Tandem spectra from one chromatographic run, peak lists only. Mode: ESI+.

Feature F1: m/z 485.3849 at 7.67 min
119.0873 ... 113; 135.0465 ... 110; 137.1361 ... 110; 149.1246 ... 115; 155.9876 ... 177; 173.0709 ... 113; 192.1105 ... 144; 219.1755 ... 132; 233.1182 ... 118; 241.1138 ... 127; 248.1644 ... 113; 271.2127 ... 152; 284.8176 ... 124; 333.2449 ... 113; 343.2006 ... 113; 354.2236 ... 141; 392.6723 ... 124; 436.3425 ... 115; 461.3614 ... 118; 483.3206 ... 152; 483.8195 ... 118; 485.3799 ... 1000

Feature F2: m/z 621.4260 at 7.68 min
104.0908 ... 605; 168.9406 ... 566; 215.1661 ... 474; 238.1346 ... 684; 249.0305 ... 539; 253.1176 ... 592; 305.2682 ... 553; 324.8978 ... 553; 331.1663 ... 698; 335.9316 ... 539; 385.1326 ... 579; 389.1544 ... 592; 393.2917 ... 539; 455.0901 ... 526; 474.3534 ... 592; 477.3056 ... 513; 579.3292 ... 605; 582.1638 ... 513; 591.3719 ... 592; 596.0663 ... 842; 618.8951 ... 474; 619.3947 ... 1000

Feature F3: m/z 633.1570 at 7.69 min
150.0984 ... 344; 154.0153 ... 260; 156.9511 ... 255; 223.0494 ... 219; 226.0467 ... 208; 268.0003 ... 464; 283.0469 ... 229; 287.0107 ... 260; 287.0421 ... 286; 346.7901 ... 234; 355.0657 ... 250; 356.0690 ... 255; 357.1025 ... 312; 384.6836 ... 234; 437.2368 ... 208; 504.7211 ... 229; 539.6866 ... 302; 629.9259 ... 255; 630.4105 ... 240; 631.4215 ... 573; 631.4611 ... 266; 633.1516 ... 1000

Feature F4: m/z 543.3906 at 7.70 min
151.0753 ... 245; 163.1550 ... 183; 164.9905 ... 199; 170.0652 ... 228; 244.8490 ... 158; 249.9988 ... 162; 277.1346 ... 174; 282.2873 ... 149; 285.1603 ... 212; 293.1165 ... 166; 338.2630 ... 183; 358.3447 ... 158; 416.2536 ... 183; 417.2490 ... 174; 425.4072 ... 166; 438.2279 ... 166; 501.3654 ... 183; 536.3674 ... 158; 540.4266 ... 241; 541.4304 ... 187; 541.5052 ... 187; 543.3873 ... 1000

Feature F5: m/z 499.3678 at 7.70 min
63.9150 ... 554; 133.0944 ... 708; 147.1142 ... 662; 149.9643 ... 846; 158.9647 ... 877; 177.1558 ... 677; 217.1911 ... 600; 222.1586 ... 600; 278.1096 ... 585; 283.1875 ... 754; 287.1906 ... 908; 301.1476 ... 631; 316.2105 ... 692; 320.8032 ... 554; 333.2013 ... 769; 441.2245 ... 969; 457.3347 ... 554; 460.3232 ... 523; 464.3501 ... 877; 479.2774 ... 538; 496.3278 ... 1000; 497.8010 ... 754

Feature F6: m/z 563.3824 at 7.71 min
107.9660 ... 740; 123.1164 ... 815; 125.0593 ... 815; 134.0976 ... 703; 155.9702 ... 685; 210.0846 ... 926; 226.9423 ... 796; 243.1329 ... 815; 257.9599 ... 1000; 274.8235 ... 870; 275.1172 ... 759; 277.9503 ... 703; 361.2630 ... 981; 369.2048 ... 888; 420.4710 ... 703; 499.4409 ... 722; 520.3831 ... 815; 521.3627 ... 833; 524.3998 ... 703; 560.5071 ... 778; 561.3871 ... 703; 561.4945 ... 852

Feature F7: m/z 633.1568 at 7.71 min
90.9819 ... 135; 149.0471 ... 194; 158.9638 ... 125; 167.0603 ... 142; 197.9699 ... 133; 207.0381 ... 140; 209.0304 ... 120; 210.0281 ... 120; 224.0689 ... 123; 225.0442 ... 233; 226.9438 ... 120; 287.0156 ... 187; 300.8166 ... 135; 301.1999 ... 135; 356.0753 ... 199; 357.0637 ... 123; 359.0237 ... 142; 438.2951 ... 130; 483.4263 ... 147; 567.4205 ... 133; 631.4242 ... 317; 633.1490 ... 1000

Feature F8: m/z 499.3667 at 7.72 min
119.9382 ... 107; 139.0565 ... 112; 140.1469 ... 122; 171.1369 ... 107; 181.1304 ... 115; 208.0937 ... 109; 243.1209 ... 133; 257.2319 ... 102; 309.1198 ... 141; 371.1314 ... 115; 403.9574 ... 102; 453.3651 ... 125; 469.2701 ... 143; 489.5589 ... 107; 496.3425 ... 115; 496.3877 ... 169; 496.9894 ... 115; 497.1935 ... 115; 497.3134 ... 138; 497.3625 ... 161; 497.4066 ... 125; 499.3604 ... 1000

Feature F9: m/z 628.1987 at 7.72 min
178.1242 ... 249; 194.9543 ... 249; 205.1296 ... 280; 207.0345 ... 544; 223.0631 ... 601; 225.0441 ... 1000; 239.1064 ... 259; 266.9961 ... 461; 267.0344 ... 264; 281.0510 ... 606; 285.0115 ... 440; 299.0647 ... 461; 341.0144 ... 290; 355.0680 ... 306; 357.0743 ... 482; 359.0288 ... 446; 371.0987 ... 306; 406.1404 ... 264; 624.6281 ... 399; 624.7492 ... 280; 625.3905 ... 254; 626.3929 ... 502

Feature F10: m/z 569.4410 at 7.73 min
90.9610 ... 375; 101.0573 ... 290; 154.9258 ... 263; 157.1015 ... 480; 158.1133 ... 263; 183.0992 ... 270; 259.1667 ... 257; 266.8778 ... 335; 272.1776 ... 342; 279.1864 ... 362; 307.1982 ... 257; 342.7513 ... 257; 363.2630 ... 276; 364.2885 ... 283; 388.4368 ... 296; 410.9638 ... 257; 452.2759 ... 290; 513.3812 ... 316; 515.2796 ... 257; 566.5248 ... 322; 567.3254 ... 303; 567.3762 ... 1000

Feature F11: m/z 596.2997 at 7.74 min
100.0226 ... 59; 158.9624 ... 59; 181.0768 ... 71; 182.8083 ... 62; 199.1730 ... 58; 200.1010 ... 62; 213.1276 ... 73; 219.1786 ... 71; 241.7665 ... 64; 300.1472 ... 72; 344.1971 ... 58; 359.3630 ... 58; 371.1504 ... 85; 412.2396 ... 63; 441.2184 ... 64; 463.7375 ... 59; 497.3057 ... 64; 498.2971 ... 83; 503.3319 ... 59; 539.4236 ... 59; 557.3388 ... 60; 596.2938 ... 1000

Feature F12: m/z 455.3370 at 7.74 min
118.0883 ... 214; 149.0106 ... 289; 163.1272 ... 225; 173.1313 ... 312; 184.8835 ... 202; 186.0952 ... 214; 188.1289 ... 249; 237.1744 ... 237; 285.2245 ... 283; 298.1949 ... 231; 300.0713 ... 272; 345.1467 ... 220; 359.1706 ... 225; 384.1805 ... 214; 389.9247 ... 249; 413.2788 ... 208; 420.0593 ... 220; 429.1761 ... 220; 435.2211 ... 208; 441.4172 ... 243; 453.4277 ... 277; 455.3360 ... 1000

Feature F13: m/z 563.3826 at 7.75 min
100.0773 ... 219; 122.1013 ... 323; 191.1767 ... 235; 201.1328 ... 301; 250.1785 ... 273; 282.8362 ... 279; 296.1778 ... 240; 296.8804 ... 219; 301.9809 ... 251; 310.3281 ... 219; 346.7904 ... 240; 375.2066 ... 268; 413.2950 ... 240; 421.8723 ... 301; 479.2560 ... 251; 494.5164 ... 246; 498.2900 ... 246; 519.3988 ... 240; 525.8552 ... 317; 559.4976 ... 246; 561.3989 ... 470; 563.3761 ... 1000

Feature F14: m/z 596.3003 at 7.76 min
51.8998 ... 69; 151.1147 ... 74; 158.9599 ... 90; 213.1219 ... 69; 219.1464 ... 76; 232.0926 ... 87; 235.0857 ... 92; 264.0825 ... 70; 287.0156 ... 92; 301.8946 ... 74; 309.1268 ... 76; 313.3473 ... 92; 383.7532 ... 90; 491.1059 ... 76; 497.2744 ... 88; 498.2823 ... 103; 521.0924 ... 112; 552.9780 ... 70; 553.8582 ... 76; 576.4880 ... 87; 594.3289 ... 83; 596.2930 ... 1000

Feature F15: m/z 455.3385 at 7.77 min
120.0756 ... 203; 138.0070 ... 185; 154.9952 ... 216; 159.0754 ... 172; 192.0143 ... 164; 196.8291 ... 194; 212.1410 ... 164; 227.9272 ... 164; 231.9228 ... 203; 236.0510 ... 177; 239.8980 ... 177; 243.2109 ... 254; 257.2256 ... 168; 262.1841 ... 190; 283.1880 ... 216; 305.2792 ... 211; 307.2436 ... 185; 387.9506 ... 172; 406.0323 ... 306; 411.3110 ... 185; 434.2877 ... 216; 455.3340 ... 1000

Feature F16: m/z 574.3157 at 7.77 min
95.0879 ... 333; 97.0641 ... 273; 100.0216 ... 236; 116.0148 ... 339; 129.9904 ... 249; 137.1340 ... 236; 166.9214 ... 297; 184.8891 ... 255; 213.1684 ... 327; 226.9367 ... 273; 259.1636 ... 333; 263.1002 ... 303; 300.7890 ... 255; 314.2393 ... 249; 348.1930 ... 255; 361.1420 ... 267; 387.0652 ... 255; 428.6941 ... 267; 522.0788 ... 260; 535.3915 ... 267; 537.3082 ... 1000; 571.5051 ... 249

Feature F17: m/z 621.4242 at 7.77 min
108.0861 ... 397; 188.0826 ... 333; 253.2732 ... 452; 255.2217 ... 373; 267.1282 ... 365; 274.9229 ... 333; 298.2814 ... 341; 300.0887 ... 428; 311.2902 ... 405; 340.3679 ... 341; 424.3945 ... 333; 448.3229 ... 341; 455.2055 ... 341; 492.1826 ... 333; 535.2257 ... 357; 567.4254 ... 381; 587.3915 ... 405; 601.3364 ... 357; 619.4099 ... 905; 619.4973 ... 373; 619.5697 ... 389; 621.4233 ... 1000

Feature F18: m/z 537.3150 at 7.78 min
121.1006 ... 117; 129.0979 ... 109; 150.0913 ... 120; 158.1054 ... 117; 158.9725 ... 139; 252.8774 ... 117; 262.1100 ... 109; 280.8750 ... 128; 281.2928 ... 134; 282.2846 ... 238; 286.0554 ... 134; 317.8056 ... 117; 336.8008 ... 112; 359.1180 ... 112; 361.1198 ... 117; 379.7813 ... 112; 389.0136 ... 134; 389.2492 ... 123; 405.2425 ... 123; 412.2115 ... 156; 535.7742 ... 115; 537.3090 ... 1000

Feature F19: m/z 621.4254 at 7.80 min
158.9625 ... 530; 163.1171 ... 667; 175.1432 ... 636; 178.1402 ... 818; 184.8945 ... 530; 197.9755 ... 575; 200.0983 ... 470; 202.0824 ... 788; 218.9225 ... 1000; 226.0410 ... 515; 268.2060 ... 681; 284.8046 ... 667; 313.2204 ... 606; 337.0018 ... 606; 421.9870 ... 575; 511.2531 ... 560; 531.3786 ... 803; 561.5004 ... 545; 618.4357 ... 575; 619.0545 ... 651; 619.3540 ... 485; 619.4271 ... 969

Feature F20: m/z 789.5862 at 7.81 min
124.0930 ... 359; 151.0044 ... 303; 236.1577 ... 310; 239.0476 ... 296; 249.1342 ... 338; 285.1772 ... 296; 291.2081 ... 282; 310.1981 ... 331; 355.1420 ... 331; 375.1600 ... 352; 438.2904 ... 380; 505.3473 ... 303; 511.3549 ... 1000; 512.4096 ... 282; 547.2448 ... 324; 567.4140 ... 352; 568.4261 ... 408; 600.4026 ... 366; 611.3970 ... 352; 658.9147 ... 296; 773.8647 ... 296; 789.5814 ... 282

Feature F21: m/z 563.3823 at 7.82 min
54.9987 ... 140; 109.1022 ... 144; 197.0858 ... 181; 223.9837 ... 173; 226.9584 ... 199; 252.8755 ... 162; 267.2222 ... 148; 343.1600 ... 210; 367.2303 ... 148; 371.1462 ... 151; 371.2805 ... 188; 382.0766 ... 159; 405.0256 ... 188; 424.2955 ... 155; 447.3367 ... 214; 452.4150 ... 155; 525.2297 ... 144; 525.4532 ... 166; 560.3589 ... 199; 561.3968 ... 281; 561.5097 ... 166; 563.3753 ... 1000

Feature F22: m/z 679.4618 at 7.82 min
107.9680 ... 197; 166.9649 ... 217; 277.8607 ... 227; 306.8944 ... 242; 373.2119 ... 252; 425.2225 ... 237; 425.3539 ... 202; 439.2058 ... 369; 455.1963 ... 252; 495.2721 ... 344; 511.2613 ... 217; 533.8215 ... 242; 540.2139 ... 237; 546.3838 ... 187; 551.3127 ... 293; 567.3315 ... 263; 568.3162 ... 192; 590.4431 ... 247; 677.4182 ... 561; 677.4645 ... 333; 677.7821 ... 222; 679.4592 ... 1000

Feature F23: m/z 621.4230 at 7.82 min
122.0968 ... 617; 199.0942 ... 548; 225.0454 ... 699; 298.1606 ... 548; 307.0060 ... 767; 309.8967 ... 699; 312.2415 ... 576; 313.1777 ... 617; 323.2032 ... 534; 338.3399 ... 631; 361.1609 ... 562; 367.1922 ... 740; 384.2153 ... 521; 409.1698 ... 521; 421.2427 ... 617; 434.3576 ... 589; 438.3029 ... 658; 480.4279 ... 603; 533.2881 ... 521; 534.2630 ... 548; 618.4776 ... 1000; 618.9299 ... 617

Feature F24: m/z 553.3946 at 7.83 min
95.0159 ... 456; 116.9661 ... 412; 117.9599 ... 807; 125.0904 ... 395; 144.8346 ... 491; 149.1319 ... 412; 177.1583 ... 509; 186.9457 ... 377; 215.0821 ... 404; 229.9232 ... 535; 268.3033 ... 404; 281.0479 ... 395; 313.1820 ... 816; 318.1422 ... 386; 489.2982 ... 377; 513.4183 ... 386; 525.3708 ... 412; 550.3824 ... 395; 551.3553 ... 947; 551.4274 ... 518; 551.5959 ... 386; 551.6319 ... 1000

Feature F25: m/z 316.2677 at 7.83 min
102.9628 ... 107; 105.9344 ... 88; 125.8350 ... 96; 154.0165 ... 81; 156.0153 ... 85; 190.1239 ... 78; 200.1430 ... 78; 213.0459 ... 79; 230.1558 ... 119; 245.1721 ... 128; 259.1847 ... 76; 273.2123 ... 92; 280.0443 ... 112; 285.2005 ... 92; 286.2233 ... 220; 287.2216 ... 88; 291.1654 ... 92; 299.0168 ... 87; 300.2311 ... 700; 301.1026 ... 94; 301.2356 ... 386; 316.2641 ... 1000

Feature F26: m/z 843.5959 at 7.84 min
182.1548 ... 130; 200.1064 ... 122; 223.1415 ... 140; 243.1344 ... 283; 250.1687 ... 140; 362.2584 ... 130; 381.2447 ... 116; 413.1407 ... 116; 521.1913 ... 175; 538.3694 ... 119; 727.5059 ... 116; 728.9849 ... 153; 731.4534 ... 119; 755.4943 ... 1000; 756.4952 ... 434; 757.5130 ... 323; 758.5117 ... 132; 783.5909 ... 119; 812.5804 ... 130; 813.5735 ... 143; 814.5881 ... 130; 843.5983 ... 138

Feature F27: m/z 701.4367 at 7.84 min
115.0711 ... 625; 123.0443 ... 556; 150.0983 ... 639; 272.2066 ... 694; 275.1171 ... 666; 305.1742 ... 556; 311.3136 ... 653; 357.0797 ... 556; 357.2264 ... 778; 402.2823 ... 597; 406.0274 ... 653; 408.0833 ... 556; 416.0016 ... 570; 435.2828 ... 597; 472.3656 ... 570; 589.2993 ... 1000; 643.5607 ... 625; 645.3797 ... 625; 658.3065 ... 764; 692.9123 ... 584; 698.1139 ... 653; 699.5660 ... 694

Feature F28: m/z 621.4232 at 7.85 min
73.9501 ... 345; 101.0591 ... 386; 145.1245 ... 276; 203.0678 ... 303; 237.1251 ... 365; 311.2890 ... 400; 313.1705 ... 283; 339.2006 ... 400; 371.0272 ... 297; 420.4503 ... 303; 445.7172 ... 290; 447.2901 ... 290; 458.1690 ... 338; 471.1768 ... 283; 531.2996 ... 290; 578.1941 ... 303; 618.3406 ... 483; 618.4317 ... 283; 619.4145 ... 331; 619.5004 ... 386; 619.6180 ... 297; 621.4171 ... 1000

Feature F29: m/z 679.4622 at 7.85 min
117.0889 ... 252; 188.1259 ... 267; 200.1430 ... 224; 247.2215 ... 248; 278.1626 ... 243; 324.6753 ... 214; 343.0714 ... 214; 399.2065 ... 214; 439.7247 ... 200; 455.1945 ... 229; 495.2614 ... 319; 502.1665 ... 195; 508.6768 ... 219; 593.1250 ... 219; 614.0916 ... 233; 632.4457 ... 209; 642.4678 ... 243; 657.4285 ... 205; 676.4427 ... 219; 677.4472 ... 419; 677.4872 ... 310; 679.4590 ... 1000

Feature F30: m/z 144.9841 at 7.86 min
103.9568 ... 269; 105.9531 ... 362; 117.0480 ... 377; 121.9644 ... 1000; 123.9666 ... 315; 131.0611 ... 261; 131.9620 ... 723; 133.9616 ... 285

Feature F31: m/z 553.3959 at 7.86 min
111.0462 ... 406; 133.1060 ... 319; 137.1384 ... 348; 166.0890 ... 319; 237.1037 ... 406; 246.9337 ... 355; 263.9138 ... 348; 266.1690 ... 312; 302.2019 ... 304; 308.1892 ... 391; 313.1829 ... 1000; 314.1859 ... 558; 315.1920 ... 355; 359.2984 ... 362; 398.3719 ... 304; 422.3707 ... 340; 511.4052 ... 674; 549.3024 ... 362; 551.3234 ... 587; 551.3528 ... 486; 551.4192 ... 355; 551.6509 ... 319

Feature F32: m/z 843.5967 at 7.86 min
107.0518 ... 153; 243.1360 ... 185; 329.2196 ... 151; 330.2376 ... 105; 569.3603 ... 103; 624.3998 ... 95; 702.4734 ... 128; 727.5020 ... 210; 728.5031 ... 135; 755.4932 ... 1000; 756.5060 ... 615; 757.5134 ... 340; 771.4977 ... 124; 783.5518 ... 139; 786.5184 ... 115; 786.5729 ... 147; 787.5443 ... 95; 813.5333 ... 155; 813.5791 ... 116; 814.5779 ... 218; 840.6734 ... 105; 843.5887 ... 227

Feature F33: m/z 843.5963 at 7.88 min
157.1282 ... 188; 159.0626 ... 207; 185.1135 ... 218; 201.0112 ... 165; 316.1234 ... 165; 331.2279 ... 203; 426.9561 ... 176; 450.7317 ... 161; 509.4898 ... 169; 605.4421 ... 218; 615.3304 ... 203; 618.8753 ... 180; 674.5009 ... 169; 727.4967 ... 268; 728.5076 ... 314; 755.4991 ... 782; 756.5050 ... 1000; 757.1324 ... 192; 757.5105 ... 429; 801.6036 ... 211; 816.5779 ... 165; 843.5887 ... 490

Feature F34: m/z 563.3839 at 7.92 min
121.1004 ... 473; 135.0071 ... 539; 146.1020 ... 473; 151.0044 ... 583; 158.9597 ... 517; 173.1311 ... 561; 187.0682 ... 550; 267.8536 ... 506; 268.8350 ... 451; 282.2824 ... 594; 286.2637 ... 407; 310.2646 ... 462; 392.2897 ... 616; 418.9418 ... 418; 481.2989 ... 418; 515.4414 ... 473; 521.3786 ... 451; 522.3689 ... 462; 523.3867 ... 791; 561.3959 ... 1000; 561.4428 ... 495; 561.5089 ... 528

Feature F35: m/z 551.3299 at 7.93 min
93.0705 ... 177; 95.0101 ... 177; 109.0815 ... 169; 129.9880 ... 165; 237.1284 ... 192; 240.0674 ... 169; 247.2562 ... 177; 251.1300 ... 173; 258.1807 ... 165; 260.1640 ... 169; 270.8361 ... 173; 280.3413 ... 165; 298.3375 ... 188; 310.3069 ... 157; 358.2470 ... 165; 423.0299 ... 157; 493.3132 ... 200; 535.4094 ... 157; 548.3498 ... 204; 549.2881 ... 173; 549.3539 ... 204; 551.3291 ... 1000

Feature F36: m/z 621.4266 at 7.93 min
122.0925 ... 625; 172.1271 ... 781; 181.0848 ... 641; 192.1797 ... 781; 207.0237 ... 688; 226.9485 ... 641; 311.2864 ... 657; 316.1435 ... 657; 356.7906 ... 703; 372.1786 ... 875; 389.2646 ... 688; 443.3553 ... 641; 455.3155 ... 688; 467.6974 ... 625; 522.2875 ... 672; 532.2962 ... 985; 579.3727 ... 797; 596.3534 ... 625; 618.4760 ... 657; 619.2950 ... 625; 619.4263 ... 1000; 619.9160 ... 813

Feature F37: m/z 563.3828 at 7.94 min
117.0933 ... 213; 145.1151 ... 223; 147.0926 ... 223; 158.9623 ... 223; 184.8943 ... 254; 185.1569 ... 284; 201.1609 ... 234; 221.8355 ... 264; 228.1764 ... 244; 275.1474 ... 274; 299.9575 ... 264; 346.1531 ... 213; 347.7954 ... 310; 352.3160 ... 274; 359.0423 ... 234; 437.0956 ... 228; 468.3691 ... 223; 533.3436 ... 234; 561.3350 ... 213; 561.3967 ... 350; 561.4514 ... 218; 563.3794 ... 1000

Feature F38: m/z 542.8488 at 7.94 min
94.0755 ... 283; 105.0719 ... 335; 106.0268 ... 260; 147.0974 ... 295; 158.1628 ... 283; 173.0989 ... 347; 190.1214 ... 266; 213.9797 ... 283; 223.0525 ... 272; 227.1134 ... 289; 234.1709 ... 324; 240.1476 ... 289; 246.1700 ... 1000; 258.1679 ... 277; 260.1929 ... 358; 265.1539 ... 272; 269.1845 ... 353; 345.2539 ... 341; 363.1783 ... 272; 395.2620 ... 387; 403.2126 ... 393; 541.3415 ... 353

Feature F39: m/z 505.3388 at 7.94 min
56.0442 ... 214; 123.0842 ... 184; 147.0829 ... 235; 152.1537 ... 171; 157.1408 ... 188; 185.8889 ... 201; 198.9904 ... 197; 232.0924 ... 188; 301.0132 ... 201; 326.1693 ... 239; 337.2756 ... 175; 342.2723 ... 188; 350.1154 ... 184; 355.3447 ... 197; 365.1701 ... 192; 373.2045 ... 188; 435.2459 ... 171; 487.0517 ... 184; 502.4883 ... 209; 503.2782 ... 342; 503.4158 ... 269; 505.3379 ... 1000

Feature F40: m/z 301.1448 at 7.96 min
91.0540 ... 957; 133.0809 ... 554; 149.9157 ... 413; 159.0652 ... 402; 171.1051 ... 413; 172.1089 ... 424; 182.0879 ... 402; 184.1185 ... 446; 185.1208 ... 739; 198.1239 ... 663; 199.1309 ... 1000; 201.0791 ... 446; 212.1524 ... 413; 212.2321 ... 424; 229.1365 ... 500; 240.1445 ... 413; 242.2030 ... 457; 255.1611 ... 413; 270.8492 ... 413; 271.1507 ... 402; 299.1529 ... 413; 299.2203 ... 478

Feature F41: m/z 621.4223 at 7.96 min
129.9880 ... 255; 134.1138 ... 287; 138.1239 ... 229; 149.1418 ... 271; 150.1321 ... 282; 192.1852 ... 213; 229.0732 ... 271; 235.0978 ... 234; 252.8618 ... 213; 281.1718 ... 239; 284.8145 ... 207; 311.2888 ... 207; 475.3123 ... 223; 480.1758 ... 218; 527.7921 ... 271; 569.8834 ... 223; 579.4542 ... 234; 591.3676 ... 223; 602.8842 ... 309; 619.4110 ... 351; 619.4612 ... 213; 621.4141 ... 1000

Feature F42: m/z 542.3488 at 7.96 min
71.0323 ... 422; 92.0060 ... 495; 147.0807 ... 651; 150.1240 ... 679; 157.1159 ... 532; 158.1161 ... 449; 167.0499 ... 468; 185.1218 ... 440; 227.1494 ... 514; 246.1756 ... 798; 258.1827 ... 413; 299.1997 ... 468; 301.2101 ... 523; 315.2327 ... 927; 322.2274 ... 431; 343.2119 ... 422; 385.2697 ... 468; 389.2686 ... 449; 394.2543 ... 835; 394.7538 ... 826; 459.2639 ... 1000; 540.4230 ... 422

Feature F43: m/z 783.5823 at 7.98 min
122.0965 ... 42; 189.0186 ... 54; 301.1432 ... 127; 302.1497 ... 47; 393.2979 ... 1000; 394.3007 ... 300; 395.3037 ... 52; 413.2664 ... 621; 414.2691 ... 213

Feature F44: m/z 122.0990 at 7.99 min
104.0543 ... 148; 106.0661 ... 1000; 107.0737 ... 472; 108.0695 ... 199; 120.0798 ... 165; 122.1001 ... 301

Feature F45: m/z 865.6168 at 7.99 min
108.0839 ... 177; 218.9193 ... 177; 224.8783 ... 177; 234.8780 ... 199; 274.8665 ... 186; 283.0303 ... 204; 291.8777 ... 226; 301.1444 ... 181; 308.1125 ... 199; 335.1225 ... 177; 353.0112 ... 195; 386.8611 ... 281; 389.2527 ... 199; 394.3047 ... 321; 395.3115 ... 181; 446.4197 ... 186; 495.2887 ... 1000; 496.3019 ... 452; 496.9624 ... 177; 533.0035 ... 181; 650.4310 ... 190; 678.8917 ... 204

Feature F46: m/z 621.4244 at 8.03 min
161.1150 ... 862; 162.0866 ... 406; 162.1170 ... 485; 164.9830 ... 475; 173.0946 ... 485; 225.0426 ... 545; 252.8760 ... 456; 264.1728 ... 495; 284.8010 ... 446; 311.2823 ... 426; 398.2373 ... 505; 399.3064 ... 416; 407.7019 ... 465; 447.2906 ... 515; 481.2871 ... 882; 482.2920 ... 485; 484.9850 ... 525; 503.3318 ... 465; 606.3636 ... 535; 618.4278 ... 822; 619.4047 ... 525; 619.4562 ... 1000

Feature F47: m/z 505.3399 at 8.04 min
115.0307 ... 189; 121.1049 ... 181; 137.0989 ... 239; 148.1154 ... 177; 159.0175 ... 173; 171.0608 ... 210; 177.0738 ... 173; 177.1665 ... 189; 235.0588 ... 202; 259.1505 ... 173; 291.1022 ... 317; 312.9737 ... 181; 347.1718 ... 675; 398.0824 ... 214; 404.1132 ... 185; 428.3394 ... 206; 449.2670 ... 173; 449.8662 ... 214; 458.3017 ... 193; 483.3196 ... 399; 502.3409 ... 177; 505.3402 ... 1000

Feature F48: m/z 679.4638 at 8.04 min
107.9681 ... 199; 174.1489 ... 199; 184.8916 ... 261; 192.1603 ... 199; 207.1010 ... 237; 218.1191 ... 208; 219.1727 ... 199; 220.2347 ... 223; 221.1733 ... 251; 225.1339 ... 341; 225.2008 ... 208; 327.0698 ... 398; 347.1798 ... 223; 389.6888 ... 242; 439.2163 ... 412; 460.4004 ... 208; 481.2867 ... 261; 503.4077 ... 237; 512.4234 ... 213; 677.4515 ... 294; 677.9587 ... 251; 679.4631 ... 1000

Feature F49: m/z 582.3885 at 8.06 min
106.0677 ... 48; 122.0980 ... 1000; 123.0948 ... 154; 124.0873 ... 429; 125.0890 ... 64; 235.0520 ... 42; 347.1765 ... 60; 481.2744 ... 52; 582.3906 ... 58

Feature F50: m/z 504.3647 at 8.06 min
91.0577 ... 295; 126.0562 ... 290; 133.1061 ... 262; 142.0648 ... 273; 157.1113 ... 268; 159.0376 ... 251; 163.1576 ... 306; 171.0582 ... 240; 173.1050 ... 235; 184.0563 ... 240; 217.0504 ... 235; 235.0538 ... 639; 236.0566 ... 240; 291.1119 ... 1000; 305.1397 ... 229; 347.1849 ... 743; 347.2523 ... 229; 348.1877 ... 727; 372.1708 ... 240; 465.2976 ... 383; 466.3216 ... 257; 502.3319 ... 568

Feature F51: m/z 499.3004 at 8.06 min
105.0718 ... 193; 176.9546 ... 215; 206.1997 ... 184; 207.0666 ... 211; 235.0531 ... 246; 236.0521 ... 312; 246.9088 ... 197; 253.1810 ... 193; 285.2579 ... 184; 291.1122 ... 812; 292.1293 ... 193; 318.1211 ... 197; 347.1754 ... 1000; 359.3138 ... 193; 403.2693 ... 259; 467.3057 ... 189; 481.2825 ... 294; 485.2523 ... 202; 497.2462 ... 303; 497.3758 ... 215; 497.4993 ... 219; 499.2988 ... 197

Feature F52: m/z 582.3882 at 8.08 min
73.0288 ... 56; 91.0271 ... 57; 94.0696 ... 54; 106.0697 ... 56; 107.0739 ... 133; 122.0973 ... 1000; 123.0958 ... 188; 124.0875 ... 252; 125.1044 ... 55; 143.1081 ... 60; 158.9773 ... 63; 165.1184 ... 57; 193.1935 ... 49; 219.1666 ... 49; 233.1729 ... 59; 291.1198 ... 76; 370.2151 ... 59; 403.2341 ... 74; 481.2855 ... 142; 511.3379 ... 51; 567.5573 ... 51; 579.4537 ... 75

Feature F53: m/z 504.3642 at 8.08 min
128.9553 ... 455; 129.9947 ... 596; 178.1692 ... 455; 184.8847 ... 778; 206.1025 ... 424; 215.1807 ... 455; 225.0514 ... 404; 262.2643 ... 414; 265.0651 ... 414; 299.9573 ... 404; 318.1388 ... 465; 337.8385 ... 455; 347.1647 ... 455; 371.2685 ... 404; 377.1873 ... 788; 378.1729 ... 475; 444.3152 ... 404; 463.2914 ... 444; 483.3337 ... 707; 501.3398 ... 1000; 501.4153 ... 748; 502.3907 ... 434

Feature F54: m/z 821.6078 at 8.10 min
107.9660 ... 946; 117.0914 ... 709; 161.0983 ... 1000; 165.0238 ... 800; 208.1649 ... 709; 221.0831 ... 800; 236.1669 ... 709; 258.2413 ... 909; 265.9516 ... 764; 273.1631 ... 800; 293.1745 ... 782; 322.1200 ... 691; 330.2868 ... 727; 404.3450 ... 691; 425.2267 ... 709; 554.3400 ... 745; 571.6757 ... 745; 609.2484 ... 709; 656.7911 ... 709; 695.4717 ... 764; 813.0495 ... 836; 819.5651 ... 727

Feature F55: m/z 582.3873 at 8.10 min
122.0959 ... 527; 123.0973 ... 461; 124.0911 ... 517; 158.9629 ... 505; 165.0979 ... 472; 219.1733 ... 637; 221.1008 ... 604; 227.1793 ... 472; 258.8942 ... 549; 283.1072 ... 483; 305.1988 ... 648; 306.1975 ... 593; 337.8971 ... 561; 338.2484 ... 472; 342.0328 ... 561; 363.2290 ... 472; 373.2043 ... 583; 379.2652 ... 1000; 409.2101 ... 539; 503.5236 ... 593; 510.5102 ... 494; 567.3108 ... 549

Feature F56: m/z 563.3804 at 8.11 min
105.0677 ... 590; 107.9681 ... 520; 133.0900 ... 450; 178.1692 ... 490; 226.9545 ... 400; 240.1290 ... 500; 279.1794 ... 410; 282.2733 ... 400; 325.2388 ... 480; 343.3260 ... 420; 390.3017 ... 490; 403.8609 ... 450; 415.2148 ... 620; 420.1650 ... 460; 450.6895 ... 440; 462.3409 ... 420; 499.3921 ... 440; 525.3985 ... 760; 546.4583 ... 450; 560.5003 ... 410; 561.3897 ... 1000; 561.5139 ... 470

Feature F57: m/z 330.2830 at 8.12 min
146.0902 ... 80; 170.0238 ... 65; 173.0973 ... 80; 174.0920 ... 77; 201.8617 ... 86; 202.1191 ... 65; 212.1089 ... 66; 230.1499 ... 63; 240.1415 ... 80; 241.2655 ... 76; 244.1658 ... 71; 245.1812 ... 65; 264.2311 ... 71; 272.1939 ... 74; 286.2270 ... 66; 299.2209 ... 65; 301.9463 ... 88; 314.2466 ... 384; 315.2491 ... 159; 323.8192 ... 71; 328.0736 ... 83; 330.2787 ... 1000

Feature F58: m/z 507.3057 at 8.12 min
111.1156 ... 243; 123.1217 ... 185; 142.0530 ... 281; 155.0620 ... 307; 161.1328 ... 275; 216.1308 ... 228; 243.0649 ... 228; 263.1549 ... 206; 273.2160 ... 243; 313.1921 ... 196; 339.2634 ... 190; 349.1926 ... 190; 371.1734 ... 238; 379.2074 ... 206; 403.3055 ... 222; 413.2748 ... 265; 433.1849 ... 317; 504.3863 ... 206; 505.1733 ... 217; 505.3281 ... 1000; 505.4510 ... 201; 507.3064 ... 603

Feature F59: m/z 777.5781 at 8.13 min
124.1175 ... 125; 145.1056 ... 149; 186.0545 ... 115; 211.0956 ... 136; 213.1363 ... 112; 216.9245 ... 133; 226.9485 ... 133; 247.1780 ... 107; 259.1763 ... 115; 283.0472 ... 109; 304.9765 ... 120; 332.2831 ... 115; 404.2614 ... 128; 406.1523 ... 171; 419.1909 ... 104; 471.2899 ... 107; 545.3845 ... 152; 674.4396 ... 104; 702.5972 ... 173; 775.2058 ... 125; 775.5029 ... 117; 777.5667 ... 1000

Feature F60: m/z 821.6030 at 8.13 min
101.0553 ... 218; 108.0840 ... 227; 130.0834 ... 204; 133.1062 ... 250; 210.1886 ... 194; 243.9438 ... 208; 244.8399 ... 245; 310.1107 ... 199; 329.1090 ... 204; 368.7961 ... 231; 394.2519 ... 190; 415.1583 ... 218; 429.2475 ... 190; 431.0005 ... 218; 642.4210 ... 208; 817.5427 ... 227; 818.2170 ... 259; 818.5623 ... 440; 818.6004 ... 412; 819.5775 ... 245; 820.0341 ... 208; 821.5919 ... 1000

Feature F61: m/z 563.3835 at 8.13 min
121.1049 ... 1000; 123.0334 ... 600; 132.0566 ... 529; 137.1292 ... 786; 175.1510 ... 771; 192.9475 ... 543; 220.1166 ... 757; 231.1353 ... 671; 250.1785 ... 629; 253.7642 ... 729; 274.1445 ... 543; 274.1873 ... 543; 282.2809 ... 543; 330.8299 ... 629; 339.1057 ... 529; 385.8950 ... 786; 479.2517 ... 643; 489.4310 ... 600; 525.4080 ... 557; 532.8521 ... 657; 561.3917 ... 971; 561.5379 ... 714

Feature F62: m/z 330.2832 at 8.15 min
67.9811 ... 250; 117.0740 ... 297; 129.0685 ... 262; 158.0954 ... 273; 163.1019 ... 279; 177.1137 ... 215; 186.0872 ... 302; 186.1252 ... 273; 187.0114 ... 250; 210.1253 ... 221; 240.2658 ... 651; 242.1629 ... 203; 257.1458 ... 250; 282.1808 ... 215; 287.8829 ... 244; 299.1035 ... 227; 300.2294 ... 215; 301.2242 ... 267; 305.1923 ... 192; 314.1476 ... 233; 328.2575 ... 320; 330.2787 ... 1000

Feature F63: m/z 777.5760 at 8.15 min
116.9836 ... 121; 149.0496 ... 109; 181.1171 ... 112; 191.1246 ... 131; 268.0040 ... 121; 284.8181 ... 119; 350.7267 ... 143; 394.2521 ... 109; 430.3358 ... 107; 441.3107 ... 160; 467.3149 ... 134; 473.4357 ... 102; 547.3765 ... 143; 603.3392 ... 117; 650.3962 ... 117; 693.9777 ... 119; 735.4706 ... 119; 742.7374 ... 114; 756.0585 ... 119; 774.4861 ... 109; 775.9879 ... 121; 777.5710 ... 1000

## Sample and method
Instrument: maXis
Dose: 10 µM
Run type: standard
Extract: methanol
Study: NIH Pharmacologically Active Library
Accession: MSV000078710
